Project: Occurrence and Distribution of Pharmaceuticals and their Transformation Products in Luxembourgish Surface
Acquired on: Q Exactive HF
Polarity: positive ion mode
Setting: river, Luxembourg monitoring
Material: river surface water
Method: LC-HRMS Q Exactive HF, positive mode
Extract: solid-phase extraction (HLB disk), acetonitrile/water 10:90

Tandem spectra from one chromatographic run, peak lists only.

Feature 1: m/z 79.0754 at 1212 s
masses = np.array([61.0109,62.0187,63.9979])
heights = np.array([0.339,0.083,1.000])

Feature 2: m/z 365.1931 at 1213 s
masses = np.array([59.9612,62.9819,79.0511,126.0528,157.1748,185.0420,195.9656,203.0528,211.7876,307.2731,309.1317,339.1494,347.1977,365.1911])
heights = np.array([0.027,0.084,0.030,0.039,0.030,0.044,0.057,0.119,0.044,0.064,0.070,0.030,0.044,1.000])

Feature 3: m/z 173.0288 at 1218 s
masses = np.array([116.9663,130.9821,144.9977,156.9977,159.0134,173.0292])
heights = np.array([0.052,0.101,0.095,0.057,1.000,0.261])

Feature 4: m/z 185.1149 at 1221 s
masses = np.array([57.0701,62.8946,74.8921,129.0186,139.0425,143.0856,157.1018,160.8087,176.9357,185.1154])
heights = np.array([0.044,0.040,0.057,0.066,0.102,0.065,0.043,0.045,0.043,1.000])

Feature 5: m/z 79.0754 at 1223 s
masses = np.array([61.0109,62.0187,63.9979])
heights = np.array([0.341,0.086,1.000])

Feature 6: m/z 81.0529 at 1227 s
masses = np.array([54.0423,63.0067,64.0145,65.9937,79.0544,81.0530])
heights = np.array([0.009,0.080,0.015,0.220,0.025,1.000])

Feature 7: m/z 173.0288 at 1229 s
masses = np.array([116.9662,130.9820,144.9977,156.9977,159.0133,173.0290])
heights = np.array([0.048,0.092,0.092,0.065,1.000,0.251])

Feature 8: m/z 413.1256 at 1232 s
masses = np.array([62.9818,80.9479,171.0055,189.0162,192.2276,207.9689,231.0848,237.9829,286.8235,301.1411,341.2062,345.2364,355.2807,413.1260])
heights = np.array([0.012,0.018,0.071,0.096,0.010,0.038,0.011,0.011,0.014,0.187,0.014,0.017,0.012,1.000])

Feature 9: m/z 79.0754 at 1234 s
masses = np.array([61.0108,62.0187,63.9979])
heights = np.array([0.347,0.083,1.000])

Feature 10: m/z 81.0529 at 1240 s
masses = np.array([54.0422,63.0067,64.0145,65.9937,79.0544,81.0530])
heights = np.array([0.007,0.061,0.015,0.180,0.020,1.000])

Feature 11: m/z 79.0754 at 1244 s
masses = np.array([61.0109,62.0187,63.9979])
heights = np.array([0.338,0.082,1.000])

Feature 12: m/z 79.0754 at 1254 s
masses = np.array([61.0109,62.0187,63.9979])
heights = np.array([0.338,0.081,1.000])

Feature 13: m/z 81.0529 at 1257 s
masses = np.array([53.0389,54.0422,63.0067,64.0145,65.9938,79.0544,81.0530])
heights = np.array([0.007,0.008,0.064,0.017,0.168,0.022,1.000])

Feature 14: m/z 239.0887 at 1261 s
masses = np.array([71.8852,77.0282,89.0598,90.9769,205.9783,232.1743,239.0892])
heights = np.array([0.034,0.030,0.109,0.041,0.032,0.030,1.000])

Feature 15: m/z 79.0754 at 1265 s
masses = np.array([61.0109,62.0187,63.9979])
heights = np.array([0.329,0.087,1.000])

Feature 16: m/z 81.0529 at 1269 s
masses = np.array([63.0067,64.0145,65.9937,79.0544,81.0530])
heights = np.array([0.057,0.013,0.171,0.019,1.000])

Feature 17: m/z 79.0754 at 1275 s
masses = np.array([61.0109,62.0187,63.9979])
heights = np.array([0.338,0.085,1.000])

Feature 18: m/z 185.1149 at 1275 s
masses = np.array([83.0312,86.9517,129.0182,139.0424,185.1153])
heights = np.array([0.035,0.036,0.048,0.105,1.000])

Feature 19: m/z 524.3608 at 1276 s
masses = np.array([57.0701,159.0655,181.0477,182.0513,365.2669,366.2697,381.3017,382.3038,403.2822,404.2856,463.3046,464.3071,524.3622])
heights = np.array([0.005,0.009,0.009,0.005,0.007,0.029,0.006,0.019,0.005,0.029,0.007,0.117,1.000])

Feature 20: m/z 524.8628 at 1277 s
masses = np.array([273.1808,366.2700,382.3033,404.2856,464.3056,465.3097,524.8634])
heights = np.array([0.006,0.009,0.010,0.006,0.023,0.019,1.000])

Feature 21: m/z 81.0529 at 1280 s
masses = np.array([53.0389,54.0422,63.0067,64.0145,64.9859,65.9937,79.0544,81.0530])
heights = np.array([0.007,0.006,0.052,0.012,0.006,0.146,0.017,1.000])

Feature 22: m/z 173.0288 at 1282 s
masses = np.array([116.9664,130.9820,144.9976,156.9978,159.0134,173.0291])
heights = np.array([0.057,0.090,0.090,0.059,1.000,0.251])

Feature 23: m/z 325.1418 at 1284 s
masses = np.array([142.9389,325.1423])
heights = np.array([1.000,0.161])

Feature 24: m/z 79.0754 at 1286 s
masses = np.array([61.0109,62.0187,63.9979])
heights = np.array([0.340,0.088,1.000])

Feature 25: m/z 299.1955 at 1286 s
masses = np.array([59.0555,81.9653,299.1966])
heights = np.array([0.035,0.037,1.000])

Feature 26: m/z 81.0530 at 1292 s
masses = np.array([54.0422,63.0067,64.0144,65.9937,79.0543,81.0530])
heights = np.array([0.009,0.051,0.010,0.164,0.026,1.000])

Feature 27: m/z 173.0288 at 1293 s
masses = np.array([116.9663,130.9821,144.9978,156.9979,159.0135,173.0292])
heights = np.array([0.054,0.095,0.106,0.060,1.000,0.279])

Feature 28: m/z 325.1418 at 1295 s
masses = np.array([142.9389,325.1423])
heights = np.array([1.000,0.088])

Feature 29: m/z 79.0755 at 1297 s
masses = np.array([61.0109,62.0187,63.9980])
heights = np.array([0.340,0.082,1.000])

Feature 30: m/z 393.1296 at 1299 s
masses = np.array([90.9768,142.9388,325.1423,325.2116])
heights = np.array([0.046,1.000,0.537,0.168])

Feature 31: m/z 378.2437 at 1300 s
masses = np.array([81.9723,319.2610,378.2437])
heights = np.array([0.452,1.000,0.373])

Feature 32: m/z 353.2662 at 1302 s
masses = np.array([66.9603,80.9481,81.9885,90.9770,95.0861,95.9752,123.1172,130.8822,153.8482,158.9509,172.9906,212.8810,308.2950,334.7116,353.2664])
heights = np.array([0.042,0.097,0.042,0.093,0.049,0.050,0.047,0.044,0.039,0.043,0.040,0.052,0.120,0.047,1.000])

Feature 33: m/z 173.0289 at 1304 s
masses = np.array([116.9665,130.9820,144.9978,156.9979,159.0134,173.0292])
heights = np.array([0.049,0.087,0.108,0.054,1.000,0.281])

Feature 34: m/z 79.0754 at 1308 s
masses = np.array([61.0109,62.0187,63.9979])
heights = np.array([0.332,0.081,1.000])

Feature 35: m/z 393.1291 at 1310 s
masses = np.array([142.9388,325.1424,325.2113])
heights = np.array([1.000,0.490,0.051])

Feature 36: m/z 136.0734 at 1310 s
masses = np.array([131.1138,136.0760])
heights = np.array([0.129,1.000])

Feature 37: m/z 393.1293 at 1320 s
masses = np.array([142.9388,325.1422])
heights = np.array([1.000,0.458])

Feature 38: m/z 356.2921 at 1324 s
masses = np.array([72.0810,95.9860,142.9388,143.0988,349.2986])
heights = np.array([0.330,0.277,1.000,0.307,0.294])

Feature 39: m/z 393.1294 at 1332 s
masses = np.array([142.9388,325.1422])
heights = np.array([1.000,0.482])

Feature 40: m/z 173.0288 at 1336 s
masses = np.array([116.9663,130.9820,144.9978,156.9978,159.0134,173.0291])
heights = np.array([0.050,0.091,0.115,0.061,1.000,0.289])

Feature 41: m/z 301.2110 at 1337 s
masses = np.array([71.0859,139.0607,161.9606,171.0056,189.0163,207.9819,212.9549,213.9708,230.8102,301.2125])
heights = np.array([0.016,0.015,0.017,0.020,0.042,0.018,0.020,0.016,0.017,1.000])

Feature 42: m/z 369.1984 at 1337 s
masses = np.array([90.9768,301.2116,327.0792])
heights = np.array([0.230,1.000,0.045])

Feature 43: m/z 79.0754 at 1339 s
masses = np.array([61.0109,62.0187,63.9980])
heights = np.array([0.324,0.079,1.000])

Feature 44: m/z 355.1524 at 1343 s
masses = np.array([91.0575,142.9388,285.0100,355.1529])
heights = np.array([0.035,0.523,0.023,1.000])

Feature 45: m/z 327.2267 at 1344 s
masses = np.array([57.0700,71.0858,89.0598,142.9389,144.9346,144.9432,327.2274])
heights = np.array([0.020,0.013,0.039,0.017,0.040,0.013,1.000])

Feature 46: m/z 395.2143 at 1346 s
masses = np.array([90.9769,327.1007,327.2274])
heights = np.array([0.135,0.224,1.000])

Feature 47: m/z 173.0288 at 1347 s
masses = np.array([116.9664,130.9820,144.9978,156.9976,159.0134,173.0291])
heights = np.array([0.045,0.097,0.110,0.057,1.000,0.251])

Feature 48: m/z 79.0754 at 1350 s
masses = np.array([61.0109,62.0187,63.9980])
heights = np.array([0.344,0.084,1.000])

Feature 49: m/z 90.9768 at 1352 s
masses = np.array([65.0389,73.0602,73.0845,81.9178,85.0048])
heights = np.array([1.000,0.372,0.383,0.349,0.331])

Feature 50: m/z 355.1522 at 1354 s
masses = np.array([91.0576,142.9388,275.1962,355.1528])
heights = np.array([0.035,0.550,0.025,1.000])

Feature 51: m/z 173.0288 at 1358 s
masses = np.array([116.9664,130.9821,144.9978,156.9978,159.0134,173.0291])
heights = np.array([0.046,0.094,0.095,0.044,1.000,0.283])
